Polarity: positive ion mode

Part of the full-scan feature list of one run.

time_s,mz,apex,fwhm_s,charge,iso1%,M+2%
230,623.379,2.4e4,2,3,112,-
230,481.526,2.1e4,2,-,-,-
230,501.546,2.1e4,2,2,49,-
230,645.693,1.9e4,2,-,-,-
230,485.562,1.9e4,2,-,-,-
230,502.783,1.9e4,1,-,-,-
230,501.793,1.8e4,1,-,-,-
230,503.032,1.7e4,1,-,-,-
230,481.306,1.5e4,2,-,-,-
230,649.030,1.4e4,2,-,-,-
230,962.050,1.1e4,2,2,103,-
230,646.023,9.8e3,1,-,-,-
230,965.592,9.5e3,2,2,75,-
230,488.274,8.6e3,2,-,-,-
230,965.027,8.5e3,2,-,-,-
230,644.050,8.8e4,2,-,-,-
230,488.529,2.3e4,2,2,38,-
230,641.734,2.1e4,2,-,-,-
230,488.778,2.0e4,1,-,-,-
230,758.568,1.6e4,16,-,-,-
230,976.080,9.9e4,2,2,90,-
230,491.814,8.5e4,2,-,-,-
230,491.563,8.4e4,2,2,42,-
230,492.799,7.7e4,2,2,52,-
230,493.049,7.1e4,2,-,-,-
230,649.403,6.5e4,2,3,122,-
230,978.559,5.5e4,2,2,89,-
230,496.793,3.3e4,2,-,-,-
230,498.031,3.0e4,2,1,34,41
230,497.808,2.9e4,2,-,-,-
230,496.572,2.7e4,2,-,-,-
230,651.057,2.6e4,2,3,109,-
230,512.802,2.4e4,2,-,-,-
230,492.531,2.3e4,2,-,-,-
230,660.034,2.2e4,2,-,-,-
230,514.040,2.2e4,1,-,-,-
230,984.061,1.1e4,2,2,102,-
230,493.550,8.8e3,2,-,-,-
230,493.777,8.4e3,2,-,-,-
230,518.284,7.7e3,1,-,-,-
230,498.296,8.8e4,1,-,-,-
230,658.724,8.6e4,2,-,-,-
230,499.535,2.7e4,2,2,45,-
230,512.551,2.6e4,1,-,-,-
230,638.051,2.2e4,2,3,93,-
230,499.783,2.0e4,2,-,-,-
230,662.056,1.6e4,2,3,127,-
230,492.313,1.4e4,2,-,-,-
230,501.036,1.0e4,1,-,-,-
230,986.546,9.6e3,2,2,90,-
230,239.966,7.5e3,6,-,-,-
231,523.804,2.5e4,2,-,-,-
231,677.393,1.6e4,2,3,67,-
231,665.091,1.5e4,2,-,-,-
231,513.291,1.3e4,2,-,-,-
231,499.283,1.1e4,2,1,47,-
231,987.609,1.0e4,2,-,-,-
231,504.784,8.1e3,2,-,-,-
231,998.090,9.0e4,2,2,106,-
231,502.820,8.9e4,2,-,-,-
231,502.570,8.7e4,2,2,53,-
231,503.806,8.0e4,2,2,51,-
231,504.056,7.5e4,2,1,37,-
231,664.080,7.4e4,2,3,94,-
231,507.801,3.9e4,2,-,-,-
231,508.816,3.4e4,2,-,-,-
231,509.038,3.4e4,2,1,43,36
231,507.578,3.4e4,2,-,-,-
231,675.042,2.8e4,2,-,-,-
231,523.557,2.7e4,2,-,-,-
231,665.728,2.6e4,2,3,103,-
231,674.716,2.5e4,2,-,-,-
231,510.794,2.3e4,3,-,-,-
231,652.729,2.1e4,2,3,93,-
231,503.319,2.0e4,2,-,-,-
231,503.536,1.8e4,2,-,-,-
231,525.296,1.7e4,1,-,-,-
231,676.729,1.6e4,2,1,66,-
231,675.382,1.6e4,2,-,-,-
231,678.379,1.3e4,2,-,-,-
231,504.557,9.8e3,2,-,-,-
231,511.785,7.9e3,2,-,-,-
231,673.067,7.8e4,1,-,-,-
231,510.543,3.2e4,3,2,38,-
231,693.052,1.2e4,2,-,-,-
231,255.945,1.2e4,3,-,-,-
231,510.288,1.0e4,2,1,46,-
232,513.825,9.7e4,2,-,-,-
232,513.575,9.2e4,2,-,-,-
232,515.065,7.8e4,2,-,-,-
232,678.753,5.7e4,2,-,-,-
232,518.583,4.8e4,2,-,-,-
232,515.314,4.6e4,2,-,-,-
232,679.424,4.0e4,2,-,-,-
232,534.811,3.3e4,2,-,-,-
232,520.047,3.1e4,2,1,51,54
232,535.806,3.1e4,1,-,-,-
232,514.546,2.4e4,2,-,-,-
232,680.398,2.1e4,2,3,103,-
232,514.328,1.8e4,2,-,-,-
